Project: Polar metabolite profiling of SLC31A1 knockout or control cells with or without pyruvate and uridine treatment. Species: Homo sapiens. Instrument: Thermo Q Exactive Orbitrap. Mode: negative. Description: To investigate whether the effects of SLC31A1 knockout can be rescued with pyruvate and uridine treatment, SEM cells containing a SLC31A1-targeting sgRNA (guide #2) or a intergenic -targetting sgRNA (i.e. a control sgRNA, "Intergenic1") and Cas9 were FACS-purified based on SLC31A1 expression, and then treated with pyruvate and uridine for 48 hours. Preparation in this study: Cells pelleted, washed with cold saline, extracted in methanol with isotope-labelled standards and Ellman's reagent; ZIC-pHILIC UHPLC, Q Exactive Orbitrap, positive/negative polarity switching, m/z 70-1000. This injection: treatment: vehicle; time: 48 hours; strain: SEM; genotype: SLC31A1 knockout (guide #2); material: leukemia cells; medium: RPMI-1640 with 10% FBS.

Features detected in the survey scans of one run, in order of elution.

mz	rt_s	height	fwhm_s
74.025	423	1.9e5	45
361.023	423	1.9e5	12
157.014	423	1.7e5	40
288.917	423	1.6e5	22
197.031	423	1.6e5	15
407.084	423	1.4e5	11
503.050	423	1.3e5	10
298.003	423	1.3e5	25
155.035	423	1.3e5	6
419.084	423	1.2e5	13
131.024	423	1.1e5	7
181.062	423	1.1e5	10
377.053	423	9.9e4	9
244.046	423	9.7e4	6
249.026	423	9.1e4	6
299.041	423	7.9e4	10
125.995	423	7.8e4	6
495.063	424	8.9e4	19
275.004	424	3.2e5	13
228.997	424	2.5e5	22
176.028	424	1.5e5	15
124.040	424	1.1e5	7
277.145	425	7.7e4	7
85.030	426	1.1e6	39
217.036	426	6.8e5	43
113.024	426	4.6e5	13
278.013	426	3.0e5	16
255.062	426	2.9e5	21
199.025	426	2.3e5	40
271.046	426	2.0e5	15
205.035	426	1.9e5	18
152.035	426	1.9e5	4
625.064	426	1.4e5	6
221.067	426	1.2e5	6
477.070	426	9.6e4	10
228.051	426	7.8e4	4
426.938	427	1.0e6	5
416.947	427	5.0e5	3
334.023	427	3.3e5	11
343.067	427	1.4e5	20
349.078	427	1.4e5	41
389.091	427	1.4e5	13
428.934	427	1.2e5	6
608.977	427	8.7e4	15
249.062	427	1.4e6	41
265.057	427	8.5e5	23
275.997	427	7.1e5	16
150.002	427	4.1e5	19
169.014	427	3.7e5	19
241.021	427	3.5e5	15
462.078	427	3.4e5	23
397.042	427	2.6e5	11
335.016	427	2.1e5	30
143.108	427	1.7e5	51
137.025	427	1.5e5	43
369.003	427	1.4e5	39
485.078	427	1.4e5	13
407.064	427	1.1e5	7
389.052	427	1.0e5	7
288.975	427	7.9e4	7
260.993	429	1.6e6	3
261.981	429	1.4e6	4
380.986	429	1.1e6	41
242.982	429	8.3e5	7
232.974	429	8.0e5	4
120.070	429	5.5e5	15
184.961	429	5.1e5	4
233.982	429	4.5e5	4
398.957	429	3.2e5	5
321.985	429	2.3e5	4
197.977	429	2.3e5	9
199.991	429	1.5e5	21
151.994	429	1.5e5	10
164.028	429	1.3e5	16
212.003	429	1.1e5	13
303.036	430	1.4e6	44
141.019	430	9.5e5	37
243.051	430	7.8e5	35
189.021	430	7.1e5	16
259.046	430	7.0e5	40
233.048	430	6.5e5	6
263.066	430	5.4e5	21
460.078	430	4.5e5	25
365.037	430	3.1e5	42
368.010	430	2.6e5	42
214.036	430	2.2e5	33
201.982	430	1.9e5	39
187.098	430	1.8e5	22
563.108	430	1.6e5	12
573.093	430	9.8e4	25
266.060	430	8.5e4	15
363.057	430	8.2e4	12
254.015	430	8.0e4	9
535.142	430	7.9e4	4
153.020	432	6.8e5	34
113.024	432	5.6e5	36
71.014	432	4.6e5	12
151.061	432	4.1e5	15
287.058	432	3.8e5	27
143.035	432	2.7e5	40
125.024	432	2.5e5	57
242.028	432	2.5e5	34
241.035	432	1.3e5	11
182.046	432	1.3e5	24
170.046	432	1.3e5	27
229.083	432	1.2e5	25
405.029	432	8.4e4	16
487.094	433	2.8e5	13
248.078	433	2.3e5	48
129.030	433	1.1e5	15
124.040	433	1.1e5	9
475.070	433	9.9e4	12
469.084	435	1.8e5	24
260.054	435	1.3e5	16
115.076	435	1.0e5	10
261.039	436	7.8e4	27
130.015	436	1.7e6	6
144.030	436	2.3e5	49
98.025	436	2.2e5	58
155.035	436	1.4e5	37
152.035	436	1.3e5	22
426.081	436	9.0e4	6
293.052	438	1.4e6	48
180.067	438	1.1e6	15
453.089	438	5.8e5	22
187.025	438	4.7e5	43
345.083	438	3.9e5	27
140.035	438	1.7e5	55
182.094	438	1.4e5	15
261.050	438	1.3e5	10
471.100	438	1.3e5	16
156.030	438	1.2e5	13
185.046	438	8.3e4	12
412.958	438	8.3e4	24
279.036	439	9.5e4	17
367.007	439	1.5e6	55
375.075	439	1.5e6	15
190.094	439	1.3e6	15
218.036	439	1.2e6	15
531.117	439	5.2e5	20
304.037	439	5.0e5	18
170.994	439	4.1e5	22
374.078	439	3.4e5	19
351.012	439	3.4e5	52
476.086	439	3.3e5	17
183.030	439	3.1e5	40
320.044	439	2.9e5	15
297.047	439	2.3e5	21
406.044	439	2.0e5	26
121.041	439	1.7e5	42
458.903	439	1.4e5	13
127.040	439	1.4e5	33
253.002	439	1.3e5	9
237.125	439	1.3e5	45
152.083	439	1.2e5	12
251.041	439	1.2e5	15
171.139	439	1.1e5	49
203.037	439	9.7e4	6
307.049	439	7.9e4	4
257.031	441	1.4e6	21
193.036	441	3.6e5	40
197.977	441	1.4e5	6
131.016	441	8.0e4	9
161.046	441	8.0e4	12
330.047	442	2.0e5	26
478.101	442	9.3e4	12
625.952	442	8.0e4	6
276.987	442	1.6e6	3
122.991	442	1.2e6	6
586.993	442	1.1e6	3
275.980	442	1.0e6	3
260.993	442	8.8e5	3
110.991	442	7.9e5	6
275.013	442	7.9e5	3
273.977	442	7.9e5	3
426.938	442	7.9e5	3
303.975	442	7.8e5	3
416.947	442	5.7e5	3
362.993	442	5.5e5	3
261.980	442	4.5e5	3
228.013	442	3.7e5	3
321.985	442	2.8e5	3
323.044	442	2.7e5	19
398.958	442	2.5e5	3
154.996	442	2.2e5	6
277.994	442	1.8e5	3
154.003	442	1.7e5	9
146.025	442	1.4e5	27
96.977	442	1.3e5	7
286.060	442	1.1e5	28
153.946	442	1.1e5	21
425.058	443	1.6e5	18
225.004	443	9.5e4	13
149.046	444	6.6e5	24
301.069	444	2.8e5	22
401.057	444	2.3e5	31
118.030	444	2.0e5	57
219.176	444	1.9e5	40
200.998	444	1.7e5	48
530.121	444	1.6e5	18
475.091	444	1.5e5	13
96.009	444	1.5e5	28
393.068	444	1.4e5	30
115.040	444	1.2e5	40
256.237	444	1.1e5	58
325.067	444	9.4e4	21
449.057	445	8.8e4	15
229.987	445	1.2e6	3
206.031	445	1.1e6	27
350.976	445	8.6e5	3
162.041	445	7.1e5	37
215.020	445	4.6e5	36
197.996	445	1.3e5	6
199.171	445	1.1e5	21
503.086	445	1.1e5	19
233.067	445	9.8e4	27
251.998	445	7.7e4	19
229.036	447	2.7e5	22
221.031	447	2.6e5	12
199.991	447	1.7e5	27
225.041	447	1.3e5	34
474.087	447	9.8e4	22
131.024	447	9.0e4	6
154.996	447	8.2e4	6
269.030	447	7.9e4	5
575.108	448	1.6e5	21
324.066	448	4.1e5	19
102.020	448	3.7e5	58
479.085	448	3.6e5	19
148.033	448	1.6e5	57
118.015	448	1.1e5	34
398.058	448	9.4e4	25
322.981	448	9.0e4	42
405.048	448	8.9e4	3
87.009	450	1.0e6	39
294.055	450	1.6e5	50
364.053	450	1.4e5	21
593.119	450	1.3e5	19
212.002	450	1.2e5	25
347.062	450	1.2e5	19
381.032	450	1.0e5	18
428.078	450	8.0e4	19
270.946	451	8.7e4	10
382.064	451	2.7e5	18
419.064	451	1.4e5	18
523.074	451	1.1e5	19
293.176	451	9.1e4	39
341.975	452	1.6e5	24
71.014	453	4.2e5	25
275.014	453	3.0e5	3
218.031	453	2.6e5	34
131.018	453	2.5e5	15
183.000	453	2.4e5	37
95.980	453	2.4e5	37
262.057	453	2.0e5	22
403.061	453	1.8e5	16
205.035	453	1.2e5	10
96.977	453	1.2e5	24
145.051	453	1.2e5	39
437.075	453	1.1e5	28
130.051	453	1.0e5	25
408.060	453	9.7e4	18
272.944	454	8.6e4	12
131.035	454	1.0e6	7
157.124	454	2.7e5	54
272.089	454	2.4e5	11
165.020	454	2.4e5	42
409.044	454	2.3e5	44
325.998	454	2.0e5	15
179.056	454	2.0e5	30
301.057	454	1.9e5	7
445.100	454	1.5e5	19
390.049	454	1.5e5	28
390.076	454	1.4e5	18
505.065	454	1.3e5	9
198.986	454	1.3e5	48
136.994	454	1.1e5	22
571.077	454	1.1e5	15
227.202	454	9.7e4	13
361.078	456	3.0e5	31
189.052	456	2.5e5	24
170.010	456	1.6e5	57
304.049	456	1.3e5	16
427.055	456	8.5e4	4
455.041	456	7.9e4	16
409.079	456	7.9e4	4
164.989	457	3.3e5	46
110.025	457	2.8e5	63
151.997	457	1.5e5	19
156.001	457	1.2e5	12
151.994	457	1.1e5	19
303.975	459	1.6e6	3
260.993	459	1.5e6	3
275.980	459	1.5e6	3
110.991	459	1.4e6	6
261.981	459	8.7e5	4
232.974	459	5.5e5	4
586.993	459	5.4e5	4
124.994	459	4.4e5	6
242.982	459	4.3e5	6
321.986	459	4.2e5	4
135.986	459	3.9e5	6
233.982	459	3.8e5	3
277.995	459	3.6e5	4
76.970	459	3.6e5	39
228.013	459	3.5e5	4
398.957	459	3.5e5	3
168.984	459	3.3e5	4
86.025	459	3.0e5	42
185.969	459	2.5e5	6
154.003	459	2.2e5	6
166.054	459	2.1e5	30
331.049	459	1.7e5	23
150.002	459	1.6e5	12
234.062	459	1.6e5	12
93.035	459	1.5e5	36
185.987	459	1.4e5	45
349.059	459	1.2e5	21
199.171	459	1.2e5	12
242.176	459	1.2e5	6
458.909	459	1.1e5	4
153.946	459	1.0e5	7
584.977	459	9.8e4	4
363.057	459	9.5e4	10
625.954	459	9.3e4	6
362.994	460	5.3e5	4
416.947	460	4.7e5	3
275.014	460	3.9e5	3
558.999	460	9.3e4	6
447.078	460	8.5e4	15
80.965	460	1.1e6	28
327.047	460	5.3e5	11
319.067	460	5.0e5	22
191.056	460	4.4e5	13
366.996	460	4.3e5	25
432.084	460	3.1e5	13
223.046	460	3.0e5	12
419.085	460	2.4e5	27
376.050	460	2.3e5	31
495.080	460	2.1e5	7
380.065	460	1.9e5	11
173.046	460	1.8e5	13
465.070	460	1.5e5	13
405.086	460	1.4e5	7
379.069	460	9.6e4	18
114.020	460	9.3e4	9
425.058	460	8.2e4	3
211.025	460	7.9e4	6
433.080	461	1.2e6	13
381.049	461	6.9e5	11
362.042	461	5.8e5	10
391.089	461	5.7e5	24
276.041	461	5.4e5	14
363.074	461	3.8e5	8
477.070	461	3.1e5	16
378.049	461	2.8e5	10
295.068	461	2.5e5	12
449.075	461	1.7e5	13
377.053	461	1.3e5	15
345.028	461	1.2e5	13
351.075	461	1.2e5	13
475.055	461	9.3e4	12
201.041	462	8.9e5	54
353.009	462	7.9e5	11
389.073	462	7.0e5	24
160.992	462	7.0e5	21
362.055	462	4.9e5	9
249.042	462	3.3e5	9
153.031	462	2.0e5	55
375.057	462	1.8e5	22
361.058	462	1.7e5	8
197.996	462	1.3e5	7
151.052	462	1.2e5	7
247.027	462	9.0e4	13
332.044	462	9.0e4	7
89.007	462	7.8e4	9
378.998	462	7.7e4	4
71.014	463	4.5e5	6
263.041	463	3.2e5	15
349.015	463	2.9e5	11
262.018	463	2.4e5	10
111.020	463	2.3e5	13
278.041	463	2.0e5	12
365.073	463	1.9e5	9
395.064	463	1.7e5	8
380.052	463	1.6e5	13
125.007	463	1.6e5	12
321.083	463	1.4e5	19
402.992	463	1.4e5	15
305.024	463	1.4e5	9
204.052	463	1.1e5	9
476.073	463	1.1e5	7
332.071	463	8.9e4	25
355.052	464	1.6e6	21
258.023	464	1.1e5	12
287.053	465	3.6e5	12
425.094	465	3.0e5	19
91.022	465	2.2e5	36
283.067	465	2.0e5	21
199.025	465	1.1e5	7
